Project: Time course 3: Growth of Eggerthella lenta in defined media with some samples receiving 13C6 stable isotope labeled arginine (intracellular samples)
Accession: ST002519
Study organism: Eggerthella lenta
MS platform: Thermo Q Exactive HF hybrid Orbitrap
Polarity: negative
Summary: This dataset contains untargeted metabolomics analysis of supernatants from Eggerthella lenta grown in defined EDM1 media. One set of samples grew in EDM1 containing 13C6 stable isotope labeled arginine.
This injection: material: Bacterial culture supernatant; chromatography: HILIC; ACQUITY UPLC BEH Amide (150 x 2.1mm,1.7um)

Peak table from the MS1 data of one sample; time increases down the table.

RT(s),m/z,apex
137,319.827,1.4e4
138,209.834,2.3e4
138,212.063,1.5e4
138,145.862,1.4e4
139,158.847,3.2e4
139,146.941,1.7e4
139,165.001,1.6e4
139,165.075,1.6e4
139,112.017,1.8e5
139,128.878,2.7e4
139,231.997,2.7e4
139,237.931,1.4e4
139,101.952,1.4e4
140,61.979,1.1e5
140,61.988,8.9e4
140,126.881,4.3e4
140,192.933,2.7e4
140,178.051,2.1e4
140,187.856,2.0e4
140,402.881,1.9e4
140,335.862,1.5e4
140,194.082,1.5e4
140,147.927,1.5e4
141,297.954,1.8e5
141,84.951,1.4e5
141,258.951,1.1e5
141,170.871,9.2e4
141,285.909,7.5e4
141,182.897,5.8e4
141,112.963,4.2e4
141,251.948,3.5e4
141,281.949,3.3e4
141,277.877,3.1e4
141,148.994,3.0e4
141,271.921,3.0e4
141,324.938,2.9e4
141,452.864,2.8e4
141,265.148,2.7e4
141,190.888,2.7e4
141,321.904,2.2e4
141,311.169,2.0e4
141,62.985,1.8e4
141,92.920,1.7e4
141,102.933,1.5e4
141,274.890,1.5e4
141,146.997,6.8e4
141,174.016,5.8e4
141,172.868,5.5e4
141,110.692,5.0e4
141,210.916,4.5e4
141,227.895,3.0e4
142,256.950,2.1e5
142,208.919,7.7e4
142,110.691,6.9e4
142,84.009,5.9e4
142,179.007,5.5e4
142,275.880,5.2e4
142,63.993,5.2e4
142,212.945,4.9e4
142,284.969,3.3e4
142,145.931,3.1e4
142,225.013,2.5e4
142,196.062,2.3e4
142,246.922,2.2e4
142,194.981,2.1e4
142,404.881,2.1e4
142,165.019,2.0e4
142,184.890,2.0e4
142,65.015,1.7e4
142,254.956,1.4e4
143,129.936,1.1e5
143,225.897,9.3e4
143,104.035,6.7e4
143,260.946,5.0e4
143,229.874,4.8e4
143,174.926,4.1e4
143,197.043,2.9e4
143,171.932,2.9e4
143,325.185,2.9e4
143,138.907,2.5e4
143,102.957,2.0e4
143,126.031,1.8e4
143,213.994,1.8e4
143,249.943,1.6e4
143,350.869,1.5e4
143,161.843,1.4e4
143,118.051,1.6e5
143,188.888,2.3e4
143,231.871,2.3e4
143,119.908,2.1e4
143,166.833,1.9e4
143,173.105,1.8e4
144,213.880,2.4e4
144,191.001,2.2e4
144,357.881,1.8e4
144,127.870,1.8e4
144,187.813,1.6e4
145,231.865,2.4e4
145,253.827,2.3e4
145,118.927,2.0e4
